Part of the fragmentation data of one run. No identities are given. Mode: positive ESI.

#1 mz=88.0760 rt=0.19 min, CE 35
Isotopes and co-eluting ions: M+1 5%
| m/z | rel. int. |
|---|---|
| 70.0657 | 24 |
| 88.0761 | 100 |

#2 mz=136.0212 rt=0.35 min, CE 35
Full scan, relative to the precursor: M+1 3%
| m/z | rel. int. |
|---|---|
| 62.0213 | 3 |
| 91.0549 | 5 |
| 136.0213 | 100 |

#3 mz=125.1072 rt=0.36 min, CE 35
| m/z | rel. int. |
|---|---|
| 81.0705 | 30 |
| 125.1075 | 100 |

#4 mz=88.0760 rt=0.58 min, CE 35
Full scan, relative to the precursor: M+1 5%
| m/z | rel. int. |
|---|---|
| 70.0657 | 25 |
| 84.6742 | 1 |
| 88.0760 | 100 |

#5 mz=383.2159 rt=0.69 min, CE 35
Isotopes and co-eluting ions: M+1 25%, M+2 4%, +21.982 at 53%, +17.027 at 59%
| m/z | rel. int. |
|---|---|
| 79.0299 | 5 |
| 145.0862 | 6 |
| 193.1331 | 100 |
| 263.1125 | 5 |
| 309.1642 | 5 |

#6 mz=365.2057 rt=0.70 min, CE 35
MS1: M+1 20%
| m/z | rel. int. |
|---|---|
| 79.8726 | 4 |
| 109.6035 | 4 |
| 132.2910 | 5 |
| 174.4336 | 5 |
| 193.1332 | 100 |
| 287.3073 | 6 |

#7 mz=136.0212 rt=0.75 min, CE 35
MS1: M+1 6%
| m/z | rel. int. |
|---|---|
| 118.8878 | 4 |
| 136.0213 | 100 |

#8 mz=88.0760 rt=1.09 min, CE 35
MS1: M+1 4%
| m/z | rel. int. |
|---|---|
| 69.9813 | 1 |
| 70.0657 | 24 |
| 85.1010 | 1 |
| 88.0760 | 100 |

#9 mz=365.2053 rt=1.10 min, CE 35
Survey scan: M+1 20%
| m/z | rel. int. |
|---|---|
| 54.3490 | 5 |
| 66.6270 | 5 |
| 88.7154 | 6 |
| 89.8826 | 6 |
| 91.2248 | 9 |
| 93.5798 | 5 |
| 144.7397 | 7 |
| 193.1332 | 100 |
| 224.6849 | 6 |
| 255.8562 | 6 |

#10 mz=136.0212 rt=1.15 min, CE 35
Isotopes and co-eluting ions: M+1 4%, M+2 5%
| m/z | rel. int. |
|---|---|
| 107.8500 | 3 |
| 112.1429 | 3 |
| 136.0214 | 100 |

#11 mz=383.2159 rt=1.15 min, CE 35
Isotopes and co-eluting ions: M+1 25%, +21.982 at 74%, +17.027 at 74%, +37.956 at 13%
| m/z | rel. int. |
|---|---|
| 50.3010 | 4 |
| 51.2812 | 3 |
| 54.1124 | 3 |
| 56.5214 | 4 |
| 78.2532 | 4 |
| 79.2301 | 5 |
| 97.6011 | 4 |
| 130.6609 | 6 |
| 165.1406 | 4 |
| 193.1334 | 100 |

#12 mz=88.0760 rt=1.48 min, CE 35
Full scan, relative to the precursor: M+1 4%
| m/z | rel. int. |
|---|---|
| 70.0657 | 24 |
| 88.0760 | 100 |

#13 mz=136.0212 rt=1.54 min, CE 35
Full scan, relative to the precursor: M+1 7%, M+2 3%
| m/z | rel. int. |
|---|---|
| 65.8921 | 3 |
| 91.0546 | 3 |
| 136.0213 | 100 |

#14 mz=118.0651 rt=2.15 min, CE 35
| m/z | rel. int. |
|---|---|
| 50.4468 | 24 |
| 56.6711 | 28 |
| 60.0451 | 39 |
| 70.3284 | 34 |
| 71.5346 | 32 |
| 74.0607 | 100 |
| 76.0222 | 29 |
| 80.1456 | 30 |

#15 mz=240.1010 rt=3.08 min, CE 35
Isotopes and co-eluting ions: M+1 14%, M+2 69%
| m/z | rel. int. |
|---|---|
| 196.1121 | 1 |
| 240.1014 | 100 |

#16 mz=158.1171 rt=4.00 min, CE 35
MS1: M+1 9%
| m/z | rel. int. |
|---|---|
| 158.0903 | 1 |
| 158.1173 | 100 |
| 158.1447 | 1 |

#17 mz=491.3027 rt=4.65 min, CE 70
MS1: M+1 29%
| m/z | rel. int. |
|---|---|
| 74.0969 | 31 |
| 114.0890 | 8 |
| 140.0680 | 100 |
| 181.0949 | 1 |

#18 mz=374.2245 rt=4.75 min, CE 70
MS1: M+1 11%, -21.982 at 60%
| m/z | rel. int. |
|---|---|
| 64.0162 | 1 |
| 74.0970 | 55 |
| 114.0891 | 13 |
| 140.0680 | 100 |

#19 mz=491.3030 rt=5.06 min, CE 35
| m/z | rel. int. |
|---|---|
| 91.2270 | 100 |
| 135.3390 | 58 |
| 157.6002 | 56 |

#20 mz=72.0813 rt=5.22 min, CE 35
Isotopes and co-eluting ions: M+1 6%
| m/z | rel. int. |
|---|---|
| 56.0502 | 2 |
| 57.0580 | 24 |
| 72.0813 | 100 |

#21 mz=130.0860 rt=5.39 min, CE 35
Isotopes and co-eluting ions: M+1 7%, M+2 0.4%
| m/z | rel. int. |
|---|---|
| 84.0812 | 100 |
| 130.0861 | 46 |

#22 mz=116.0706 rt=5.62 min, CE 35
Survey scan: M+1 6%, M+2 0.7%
| m/z | rel. int. |
|---|---|
| 70.0657 | 100 |
| 116.0706 | 29 |

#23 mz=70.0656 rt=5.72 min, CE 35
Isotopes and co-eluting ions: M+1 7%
| m/z | rel. int. |
|---|---|
| 68.0501 | 2 |
| 70.0656 | 100 |

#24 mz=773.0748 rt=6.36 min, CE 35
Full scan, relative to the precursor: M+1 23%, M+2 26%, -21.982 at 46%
| m/z | rel. int. |
|---|---|
| 148.0035 | 100 |
| 189.0296 | 4 |
| 273.0178 | 42 |
| 398.0306 | 2 |

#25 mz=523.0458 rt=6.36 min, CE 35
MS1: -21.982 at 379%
| m/z | rel. int. |
|---|---|
| 148.0036 | 100 |
| 189.0302 | 4 |

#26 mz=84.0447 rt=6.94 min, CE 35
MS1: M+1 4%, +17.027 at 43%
| m/z | rel. int. |
|---|---|
| 56.0502 | 6 |
| 84.0448 | 100 |

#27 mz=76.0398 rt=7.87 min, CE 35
| m/z | rel. int. |
|---|---|
| 66.4048 | 18 |
| 73.6859 | 15 |
| 76.0398 | 100 |

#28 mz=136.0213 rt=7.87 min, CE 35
| m/z | rel. int. |
|---|---|
| 55.9224 | 9 |
| 69.0343 | 14 |
| 96.0448 | 100 |
| 100.1340 | 11 |

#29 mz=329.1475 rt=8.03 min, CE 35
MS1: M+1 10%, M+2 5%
| m/z | rel. int. |
|---|---|
| 90.0919 | 1 |
| 98.9843 | 2 |
| 118.0613 | 9 |
| 212.0947 | 100 |

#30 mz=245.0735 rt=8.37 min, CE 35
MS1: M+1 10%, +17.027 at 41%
| m/z | rel. int. |
|---|---|
| 91.0011 | 14 |
| 125.1081 | 19 |
| 209.0368 | 14 |
| 245.0743 | 100 |

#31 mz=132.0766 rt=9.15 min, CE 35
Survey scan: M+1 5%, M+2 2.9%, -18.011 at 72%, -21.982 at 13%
| m/z | rel. int. |
|---|---|
| 86.0607 | 11 |
| 86.0970 | 6 |
| 90.0553 | 100 |
| 91.0550 | 8 |
| 132.0765 | 78 |

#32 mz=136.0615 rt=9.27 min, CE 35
| m/z | rel. int. |
|---|---|
| 119.0352 | 1 |
| 136.0615 | 100 |

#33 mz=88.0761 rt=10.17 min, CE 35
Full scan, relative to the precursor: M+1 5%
| m/z | rel. int. |
|---|---|
| 56.0082 | 1 |
| 70.0657 | 27 |
| 88.0761 | 100 |

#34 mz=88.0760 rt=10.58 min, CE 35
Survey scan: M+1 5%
| m/z | rel. int. |
|---|---|
| 70.0657 | 29 |
| 88.0761 | 100 |

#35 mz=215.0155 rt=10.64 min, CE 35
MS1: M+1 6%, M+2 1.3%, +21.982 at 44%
| m/z | rel. int. |
|---|---|
| 58.2737 | 34 |
| 59.7104 | 32 |
| 69.4336 | 29 |
| 158.0807 | 38 |
| 215.0168 | 100 |

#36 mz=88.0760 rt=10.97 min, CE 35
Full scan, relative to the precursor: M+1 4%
| m/z | rel. int. |
|---|---|
| 70.0657 | 25 |
| 88.0761 | 100 |

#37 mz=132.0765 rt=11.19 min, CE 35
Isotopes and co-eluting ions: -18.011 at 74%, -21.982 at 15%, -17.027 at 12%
| m/z | rel. int. |
|---|---|
| 50.0487 | 9 |
| 62.9295 | 12 |
| 90.0553 | 100 |
| 132.0759 | 60 |

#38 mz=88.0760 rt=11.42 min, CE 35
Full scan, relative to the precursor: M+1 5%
| m/z | rel. int. |
|---|---|
| 70.0657 | 25 |
| 88.0761 | 100 |

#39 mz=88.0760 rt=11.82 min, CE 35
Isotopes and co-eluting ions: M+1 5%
| m/z | rel. int. |
|---|---|
| 53.0678 | 1 |
| 70.0657 | 24 |
| 88.0760 | 100 |

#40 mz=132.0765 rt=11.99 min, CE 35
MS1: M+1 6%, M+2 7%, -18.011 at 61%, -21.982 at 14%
| m/z | rel. int. |
|---|---|
| 69.0956 | 11 |
| 90.0553 | 100 |
| 106.9689 | 13 |
| 132.0763 | 84 |

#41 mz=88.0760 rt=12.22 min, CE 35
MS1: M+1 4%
| m/z | rel. int. |
|---|---|
| 59.0634 | 1 |
| 70.0657 | 24 |
| 88.0760 | 100 |

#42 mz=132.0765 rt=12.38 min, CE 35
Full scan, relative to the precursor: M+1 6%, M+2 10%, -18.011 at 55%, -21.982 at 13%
| m/z | rel. int. |
|---|---|
| 84.0813 | 15 |
| 90.0553 | 100 |
| 132.0770 | 73 |

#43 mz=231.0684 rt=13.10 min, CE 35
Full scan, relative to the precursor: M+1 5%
| m/z | rel. int. |
|---|---|
| 60.8451 | 5 |
| 62.9824 | 100 |
| 63.8722 | 4 |
| 72.0759 | 5 |
| 77.6982 | 5 |
| 79.2010 | 5 |
| 91.2243 | 7 |
| 106.5092 | 6 |
| 191.0757 | 52 |

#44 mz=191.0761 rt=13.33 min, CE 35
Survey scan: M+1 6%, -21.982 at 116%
| m/z | rel. int. |
|---|---|
| 56.9304 | 6 |
| 84.0812 | 21 |
| 130.0870 | 12 |
| 150.0265 | 10 |
| 163.0586 | 20 |
| 191.0765 | 100 |

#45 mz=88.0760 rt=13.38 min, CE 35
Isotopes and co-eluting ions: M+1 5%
| m/z | rel. int. |
|---|---|
| 70.0657 | 26 |
| 88.0761 | 100 |

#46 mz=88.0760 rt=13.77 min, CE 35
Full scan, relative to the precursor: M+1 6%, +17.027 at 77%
| m/z | rel. int. |
|---|---|
| 70.0657 | 25 |
| 88.0761 | 100 |

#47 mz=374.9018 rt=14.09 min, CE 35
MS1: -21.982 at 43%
| m/z | rel. int. |
|---|---|
| 66.9756 | 69 |
| 161.0960 | 87 |
| 185.1765 | 81 |
| 333.9062 | 100 |

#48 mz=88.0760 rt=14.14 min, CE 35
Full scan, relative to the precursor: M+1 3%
| m/z | rel. int. |
|---|---|
| 50.9536 | 1 |
| 70.0657 | 26 |
| 88.0761 | 100 |

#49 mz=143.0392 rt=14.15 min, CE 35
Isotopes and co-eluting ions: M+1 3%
| m/z | rel. int. |
|---|---|
| 97.0079 | 17 |
| 102.0136 | 5 |
| 120.0236 | 100 |
| 143.0394 | 61 |

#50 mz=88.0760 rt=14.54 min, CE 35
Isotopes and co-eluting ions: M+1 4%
| m/z | rel. int. |
|---|---|
| 70.0657 | 26 |
| 88.0761 | 100 |

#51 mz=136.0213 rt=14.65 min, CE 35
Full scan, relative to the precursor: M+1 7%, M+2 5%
| m/z | rel. int. |
|---|---|
| 54.9713 | 3 |
| 56.2247 | 2 |
| 68.2160 | 3 |
| 74.7537 | 3 |
| 136.0214 | 100 |

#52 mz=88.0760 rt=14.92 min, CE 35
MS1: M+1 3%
| m/z | rel. int. |
|---|---|
| 60.9999 | 1 |
| 70.0657 | 25 |
| 88.0761 | 100 |

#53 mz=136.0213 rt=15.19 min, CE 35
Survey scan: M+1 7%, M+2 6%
| m/z | rel. int. |
|---|---|
| 58.6002 | 3 |
| 60.5968 | 3 |
| 61.1637 | 3 |
| 61.8687 | 3 |
| 136.0213 | 100 |

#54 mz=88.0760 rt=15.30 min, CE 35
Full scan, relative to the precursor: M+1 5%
| m/z | rel. int. |
|---|---|
| 52.9296 | 1 |
| 55.0129 | 1 |
| 59.0256 | 1 |
| 70.0657 | 28 |
| 88.0761 | 100 |

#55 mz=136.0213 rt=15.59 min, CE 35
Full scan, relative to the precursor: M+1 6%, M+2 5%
| m/z | rel. int. |
|---|---|
| 78.9403 | 3 |
| 91.0551 | 4 |
| 136.0214 | 100 |

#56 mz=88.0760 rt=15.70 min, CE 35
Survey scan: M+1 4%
| m/z | rel. int. |
|---|---|
| 70.0657 | 30 |
| 88.0761 | 100 |

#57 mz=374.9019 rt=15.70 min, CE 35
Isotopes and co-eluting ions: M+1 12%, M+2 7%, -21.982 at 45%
| m/z | rel. int. |
|---|---|
| 50.5697 | 64 |
| 56.5554 | 63 |
| 71.1494 | 75 |
| 91.2259 | 100 |
| 137.2655 | 72 |
| 149.7750 | 81 |
| 163.2161 | 84 |
| 207.7601 | 82 |
| 221.0420 | 71 |
| 338.8809 | 95 |

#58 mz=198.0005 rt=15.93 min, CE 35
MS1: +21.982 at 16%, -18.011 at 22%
| m/z | rel. int. |
|---|---|
| 69.0734 | 8 |
| 90.0119 | 9 |
| 174.9849 | 100 |
| 198.0007 | 97 |

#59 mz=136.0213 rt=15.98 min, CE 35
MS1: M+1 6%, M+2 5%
| m/z | rel. int. |
|---|---|
| 62.6662 | 3 |
| 77.6657 | 3 |
| 97.5957 | 4 |
| 136.0213 | 100 |

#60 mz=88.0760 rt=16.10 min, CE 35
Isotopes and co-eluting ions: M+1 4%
| m/z | rel. int. |
|---|---|
| 50.9505 | 1 |
| 64.0109 | 1 |
| 70.0657 | 26 |
| 88.0761 | 100 |

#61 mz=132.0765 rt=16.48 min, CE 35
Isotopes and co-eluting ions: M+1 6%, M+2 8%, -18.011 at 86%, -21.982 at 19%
| m/z | rel. int. |
|---|---|
| 90.0552 | 100 |
| 103.0626 | 17 |
| 132.0773 | 80 |

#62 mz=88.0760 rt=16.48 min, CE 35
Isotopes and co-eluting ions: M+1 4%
| m/z | rel. int. |
|---|---|
| 65.9573 | 1 |
| 70.0657 | 28 |
| 88.0761 | 100 |

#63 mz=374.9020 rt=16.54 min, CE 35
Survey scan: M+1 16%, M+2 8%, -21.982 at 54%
| m/z | rel. int. |
|---|---|
| 91.2226 | 69 |
| 92.1176 | 54 |
| 115.1340 | 50 |
| 207.3137 | 61 |
| 327.5242 | 63 |
| 338.8843 | 100 |

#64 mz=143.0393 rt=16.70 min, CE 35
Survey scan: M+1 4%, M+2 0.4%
| m/z | rel. int. |
|---|---|
| 78.9976 | 3 |
| 97.0079 | 17 |
| 102.0128 | 6 |
| 120.0236 | 100 |
| 143.0394 | 62 |

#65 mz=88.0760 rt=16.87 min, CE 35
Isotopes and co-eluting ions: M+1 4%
| m/z | rel. int. |
|---|---|
| 51.9972 | 1 |
| 70.0657 | 26 |
| 88.0761 | 100 |

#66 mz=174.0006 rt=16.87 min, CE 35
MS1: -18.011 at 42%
| m/z | rel. int. |
|---|---|
| 52.6928 | 29 |
| 83.1883 | 32 |
| 89.1679 | 33 |
| 91.2235 | 39 |
| 91.9341 | 36 |
| 160.3900 | 34 |
| 174.0017 | 100 |

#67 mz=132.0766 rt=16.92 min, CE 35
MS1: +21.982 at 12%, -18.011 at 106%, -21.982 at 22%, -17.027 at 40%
| m/z | rel. int. |
|---|---|
| 90.0555 | 81 |
| 91.0549 | 39 |
| 116.0736 | 26 |
| 132.0770 | 100 |

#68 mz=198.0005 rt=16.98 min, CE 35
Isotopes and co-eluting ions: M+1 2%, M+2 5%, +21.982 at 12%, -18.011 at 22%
| m/z | rel. int. |
|---|---|
| 136.8524 | 6 |
| 156.9739 | 6 |
| 174.9848 | 96 |
| 198.0006 | 100 |

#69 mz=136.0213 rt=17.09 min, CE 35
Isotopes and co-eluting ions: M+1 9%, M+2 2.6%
| m/z | rel. int. |
|---|---|
| 62.8909 | 2 |
| 91.0543 | 4 |
| 136.0214 | 100 |

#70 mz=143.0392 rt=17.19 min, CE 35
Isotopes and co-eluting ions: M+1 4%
| m/z | rel. int. |
|---|---|
| 78.9975 | 3 |
| 97.0079 | 16 |
| 102.0128 | 6 |
| 120.0236 | 100 |
| 143.0394 | 67 |

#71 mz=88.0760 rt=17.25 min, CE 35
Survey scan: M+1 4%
| m/z | rel. int. |
|---|---|
| 57.0579 | 1 |
| 70.0657 | 27 |
| 88.0761 | 100 |

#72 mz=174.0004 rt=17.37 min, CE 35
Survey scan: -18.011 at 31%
| m/z | rel. int. |
|---|---|
| 65.2456 | 30 |
| 70.2773 | 29 |
| 93.4287 | 33 |
| 113.6288 | 36 |
| 124.4091 | 37 |
| 131.6651 | 33 |
| 136.4005 | 38 |
| 147.3031 | 36 |
| 174.0007 | 100 |

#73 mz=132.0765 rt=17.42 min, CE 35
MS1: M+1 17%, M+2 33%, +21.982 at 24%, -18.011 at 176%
| m/z | rel. int. |
|---|---|
| 68.9960 | 40 |
| 86.0970 | 43 |
| 90.0555 | 100 |
| 132.0765 | 63 |

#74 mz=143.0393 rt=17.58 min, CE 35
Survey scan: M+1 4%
| m/z | rel. int. |
|---|---|
| 78.9974 | 3 |
| 97.0079 | 18 |
| 102.0129 | 7 |
| 120.0236 | 100 |
| 143.0394 | 63 |

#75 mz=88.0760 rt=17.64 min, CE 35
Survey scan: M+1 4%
| m/z | rel. int. |
|---|---|
| 70.0657 | 26 |
| 74.0521 | 1 |
| 88.0761 | 100 |

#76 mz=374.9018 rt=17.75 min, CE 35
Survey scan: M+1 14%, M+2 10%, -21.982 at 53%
| m/z | rel. int. |
|---|---|
| 57.5590 | 53 |
| 58.0602 | 52 |
| 75.1943 | 56 |
| 91.7529 | 52 |
| 117.2914 | 53 |
| 152.5998 | 56 |
| 181.6788 | 52 |
| 184.5264 | 60 |
| 306.3828 | 58 |
| 338.8840 | 100 |

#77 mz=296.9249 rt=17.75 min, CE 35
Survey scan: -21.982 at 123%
| m/z | rel. int. |
|---|---|
| 64.9217 | 11 |
| 233.8846 | 13 |
| 278.9147 | 100 |
| 296.9276 | 38 |

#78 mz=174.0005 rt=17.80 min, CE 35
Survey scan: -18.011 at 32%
| m/z | rel. int. |
|---|---|
| 54.4423 | 35 |
| 57.7222 | 27 |
| 63.4282 | 36 |
| 66.8195 | 35 |
| 70.9510 | 28 |
| 81.7876 | 29 |
| 112.2795 | 31 |
| 153.7906 | 35 |
| 154.0187 | 33 |
| 174.0012 | 100 |

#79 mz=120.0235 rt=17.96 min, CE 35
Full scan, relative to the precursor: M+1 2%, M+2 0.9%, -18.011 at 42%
| m/z | rel. int. |
|---|---|
| 78.9976 | 8 |
| 97.0079 | 61 |
| 102.0127 | 6 |
| 120.0236 | 100 |

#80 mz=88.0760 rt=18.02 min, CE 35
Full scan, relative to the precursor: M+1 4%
| m/z | rel. int. |
|---|---|
| 57.9275 | 1 |
| 70.0341 | 1 |
| 70.0657 | 22 |
| 88.0761 | 100 |

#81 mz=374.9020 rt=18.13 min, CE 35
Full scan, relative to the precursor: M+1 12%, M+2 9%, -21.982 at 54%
| m/z | rel. int. |
|---|---|
| 53.0997 | 84 |
| 64.6294 | 84 |
| 67.7231 | 79 |
| 79.6078 | 82 |
| 91.2255 | 90 |
| 91.5904 | 85 |
| 104.9714 | 83 |
| 106.8741 | 100 |
| 345.6896 | 100 |

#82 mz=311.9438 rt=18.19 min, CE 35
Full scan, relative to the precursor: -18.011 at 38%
| m/z | rel. int. |
|---|---|
| 82.8719 | 18 |
| 91.0216 | 18 |
| 172.1574 | 20 |
| 263.2093 | 20 |
| 293.9345 | 52 |
| 294.9176 | 43 |
| 301.3291 | 20 |
| 311.9437 | 100 |

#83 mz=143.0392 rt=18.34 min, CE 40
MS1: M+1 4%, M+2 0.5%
| m/z | rel. int. |
|---|---|
| 78.9973 | 4 |
| 97.0079 | 24 |
| 102.0129 | 6 |
| 120.0236 | 100 |
| 143.0394 | 65 |

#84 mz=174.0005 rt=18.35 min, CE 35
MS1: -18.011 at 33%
| m/z | rel. int. |
|---|---|
| 69.0101 | 19 |
| 124.0568 | 21 |
| 150.8659 | 21 |
| 174.0013 | 100 |

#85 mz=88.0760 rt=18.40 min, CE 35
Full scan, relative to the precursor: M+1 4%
| m/z | rel. int. |
|---|---|
| 64.0093 | 1 |
| 70.0657 | 28 |
| 88.0760 | 100 |

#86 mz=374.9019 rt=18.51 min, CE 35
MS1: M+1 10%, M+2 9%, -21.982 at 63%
| m/z | rel. int. |
|---|---|
| 64.8275 | 43 |
| 75.8207 | 41 |
| 91.2231 | 45 |
| 91.2282 | 55 |
| 112.3053 | 43 |
| 120.5244 | 44 |
| 130.9668 | 50 |
| 167.1053 | 52 |
| 222.3851 | 48 |
| 338.8818 | 100 |

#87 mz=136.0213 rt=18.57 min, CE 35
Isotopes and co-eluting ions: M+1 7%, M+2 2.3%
| m/z | rel. int. |
|---|---|
| 86.9007 | 3 |
| 103.8732 | 3 |
| 109.1469 | 3 |
| 136.0213 | 100 |

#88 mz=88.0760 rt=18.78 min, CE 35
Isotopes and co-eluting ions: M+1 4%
| m/z | rel. int. |
|---|---|
| 70.0657 | 25 |
| 73.9146 | 1 |
| 88.0761 | 100 |

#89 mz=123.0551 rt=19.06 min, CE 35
| m/z | rel. int. |
|---|---|
| 81.0705 | 29 |
| 123.0550 | 100 |

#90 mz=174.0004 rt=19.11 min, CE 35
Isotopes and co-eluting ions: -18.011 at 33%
| m/z | rel. int. |
|---|---|
| 53.2200 | 19 |
| 56.2236 | 21 |
| 74.4278 | 22 |
| 74.4829 | 23 |
| 91.2258 | 36 |
| 100.8766 | 21 |
| 117.2685 | 25 |
| 154.3384 | 22 |
| 174.0012 | 100 |

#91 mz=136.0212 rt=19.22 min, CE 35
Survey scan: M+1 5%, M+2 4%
| m/z | rel. int. |
|---|---|
| 91.0548 | 4 |
| 114.0192 | 3 |
| 136.0214 | 100 |

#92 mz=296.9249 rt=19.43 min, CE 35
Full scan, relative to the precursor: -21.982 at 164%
| m/z | rel. int. |
|---|---|
| 64.0902 | 11 |
| 103.1393 | 14 |
| 126.9461 | 12 |
| 278.9156 | 100 |
| 296.9246 | 19 |

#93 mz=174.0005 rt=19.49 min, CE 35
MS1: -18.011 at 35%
| m/z | rel. int. |
|---|---|
| 56.6880 | 18 |
| 57.3557 | 19 |
| 107.4009 | 25 |
| 108.7238 | 21 |
| 108.9955 | 20 |
| 129.4882 | 21 |
| 143.0135 | 21 |
| 148.4611 | 23 |
| 155.5512 | 19 |
| 174.0012 | 100 |

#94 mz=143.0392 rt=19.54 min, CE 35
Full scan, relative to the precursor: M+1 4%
| m/z | rel. int. |
|---|---|
| 78.9975 | 3 |
| 97.0078 | 14 |
| 102.0129 | 5 |
| 120.0236 | 100 |
| 143.0394 | 55 |

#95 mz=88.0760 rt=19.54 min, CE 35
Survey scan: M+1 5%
| m/z | rel. int. |
|---|---|
| 50.9839 | 1 |
| 70.0657 | 27 |
| 88.0761 | 100 |

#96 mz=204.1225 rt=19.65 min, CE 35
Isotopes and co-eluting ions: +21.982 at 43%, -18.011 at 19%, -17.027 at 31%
| m/z | rel. int. |
|---|---|
| 59.3148 | 28 |
| 85.0290 | 100 |
| 97.3534 | 31 |

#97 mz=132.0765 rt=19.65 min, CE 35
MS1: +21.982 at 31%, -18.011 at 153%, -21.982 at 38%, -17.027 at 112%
| m/z | rel. int. |
|---|---|
| 90.0554 | 100 |
| 102.1795 | 66 |
| 120.6919 | 52 |

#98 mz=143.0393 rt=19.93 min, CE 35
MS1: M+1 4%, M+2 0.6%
| m/z | rel. int. |
|---|---|
| 78.9974 | 2 |
| 97.0079 | 13 |
| 102.0131 | 7 |
| 120.0236 | 100 |
| 143.0394 | 63 |

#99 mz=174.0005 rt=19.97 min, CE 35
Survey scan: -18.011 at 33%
| m/z | rel. int. |
|---|---|
| 61.5463 | 18 |
| 67.6988 | 21 |
| 70.6860 | 20 |
| 72.2768 | 19 |
| 91.2243 | 26 |
| 96.0554 | 25 |
| 174.0011 | 100 |

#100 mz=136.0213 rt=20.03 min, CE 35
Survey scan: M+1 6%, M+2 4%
| m/z | rel. int. |
|---|---|
| 117.9424 | 3 |
| 136.0214 | 100 |

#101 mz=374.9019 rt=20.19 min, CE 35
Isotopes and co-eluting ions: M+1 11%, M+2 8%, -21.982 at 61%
| m/z | rel. int. |
|---|---|
| 55.7414 | 72 |
| 56.6706 | 71 |
| 88.8441 | 80 |
| 101.7958 | 76 |
| 140.5547 | 77 |
| 149.2980 | 93 |
| 186.9665 | 88 |
| 222.9683 | 79 |
| 338.8818 | 100 |

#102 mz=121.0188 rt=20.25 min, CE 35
| m/z | rel. int. |
|---|---|
| 59.9616 | 25 |
| 80.0497 | 38 |
| 81.0704 | 100 |
| 95.0860 | 38 |

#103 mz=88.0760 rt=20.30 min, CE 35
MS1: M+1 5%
| m/z | rel. int. |
|---|---|
| 63.0030 | 1 |
| 70.0657 | 25 |
| 88.0761 | 100 |

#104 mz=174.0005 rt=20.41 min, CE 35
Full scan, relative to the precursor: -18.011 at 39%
| m/z | rel. int. |
|---|---|
| 95.0688 | 24 |
| 166.9532 | 21 |
| 174.0011 | 100 |

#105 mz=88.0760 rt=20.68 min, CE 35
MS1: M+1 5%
| m/z | rel. int. |
|---|---|
| 70.0657 | 26 |
| 88.0761 | 100 |

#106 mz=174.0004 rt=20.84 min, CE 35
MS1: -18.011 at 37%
| m/z | rel. int. |
|---|---|
| 57.0778 | 14 |
| 68.9117 | 19 |
| 103.9199 | 19 |
| 163.1459 | 17 |
| 174.0008 | 100 |

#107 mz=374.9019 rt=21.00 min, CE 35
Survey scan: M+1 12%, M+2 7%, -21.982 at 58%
| m/z | rel. int. |
|---|---|
| 51.1661 | 37 |
| 56.7322 | 38 |
| 82.5507 | 37 |
| 87.7204 | 45 |
| 91.2255 | 52 |
| 98.5901 | 41 |
| 203.9087 | 47 |
| 216.3477 | 52 |
| 256.3783 | 50 |
| 338.8814 | 100 |

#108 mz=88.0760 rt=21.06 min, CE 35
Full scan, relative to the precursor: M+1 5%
| m/z | rel. int. |
|---|---|
| 64.9115 | 1 |
| 70.0658 | 26 |
| 88.0761 | 100 |

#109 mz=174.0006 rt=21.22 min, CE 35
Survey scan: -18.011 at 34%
| m/z | rel. int. |
|---|---|
| 51.6424 | 13 |
| 78.3651 | 22 |
| 131.1945 | 17 |
| 157.0960 | 18 |
| 174.0004 | 100 |

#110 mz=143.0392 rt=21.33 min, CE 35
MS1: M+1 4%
| m/z | rel. int. |
|---|---|
| 78.9976 | 2 |
| 97.0079 | 15 |
| 102.0131 | 6 |
| 120.0236 | 100 |
| 143.0394 | 61 |

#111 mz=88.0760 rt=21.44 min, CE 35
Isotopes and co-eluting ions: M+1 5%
| m/z | rel. int. |
|---|---|
| 70.0657 | 25 |
| 88.0761 | 100 |

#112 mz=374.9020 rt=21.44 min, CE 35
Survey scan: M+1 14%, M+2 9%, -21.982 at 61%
| m/z | rel. int. |
|---|---|
| 64.1492 | 84 |
| 80.4311 | 97 |
| 83.3904 | 100 |
| 91.2268 | 92 |
| 145.3324 | 89 |
| 172.0692 | 86 |
| 206.3874 | 77 |
| 211.7547 | 93 |
| 241.7136 | 83 |
| 338.8820 | 100 |

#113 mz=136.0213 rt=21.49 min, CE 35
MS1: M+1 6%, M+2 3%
| m/z | rel. int. |
|---|---|
| 91.0547 | 3 |
| 136.0214 | 100 |

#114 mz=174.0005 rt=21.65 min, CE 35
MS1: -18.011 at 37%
| m/z | rel. int. |
|---|---|
| 52.4945 | 12 |
| 60.7390 | 13 |
| 70.3263 | 13 |
| 92.0570 | 15 |
| 118.2580 | 18 |
| 136.6078 | 18 |
| 151.9363 | 15 |
| 174.0009 | 100 |

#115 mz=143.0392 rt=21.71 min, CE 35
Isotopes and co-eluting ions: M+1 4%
| m/z | rel. int. |
|---|---|
| 78.9976 | 2 |
| 97.0079 | 15 |
| 102.0126 | 5 |
| 120.0236 | 100 |
| 143.0394 | 58 |

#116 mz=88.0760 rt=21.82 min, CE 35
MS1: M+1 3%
| m/z | rel. int. |
|---|---|
| 52.9518 | 1 |
| 70.0656 | 22 |
| 88.0760 | 100 |

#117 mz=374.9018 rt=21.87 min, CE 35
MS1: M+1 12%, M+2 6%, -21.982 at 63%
| m/z | rel. int. |
|---|---|
| 101.0092 | 58 |
| 136.9228 | 54 |
| 139.6358 | 59 |
| 216.6710 | 73 |
| 228.5721 | 65 |
| 246.4411 | 66 |
| 338.8819 | 100 |

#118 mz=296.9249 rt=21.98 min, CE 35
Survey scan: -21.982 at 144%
| m/z | rel. int. |
|---|---|
| 89.9838 | 16 |
| 108.9047 | 17 |
| 278.9152 | 100 |
| 296.9269 | 28 |

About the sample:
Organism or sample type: Mus musculus
Mass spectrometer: Thermo Q Exactive Orbitrap
Preparation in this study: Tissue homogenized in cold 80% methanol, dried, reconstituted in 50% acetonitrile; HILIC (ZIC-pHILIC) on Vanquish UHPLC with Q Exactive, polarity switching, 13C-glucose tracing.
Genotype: Akita (diabetic dam)
Material: placenta
Method: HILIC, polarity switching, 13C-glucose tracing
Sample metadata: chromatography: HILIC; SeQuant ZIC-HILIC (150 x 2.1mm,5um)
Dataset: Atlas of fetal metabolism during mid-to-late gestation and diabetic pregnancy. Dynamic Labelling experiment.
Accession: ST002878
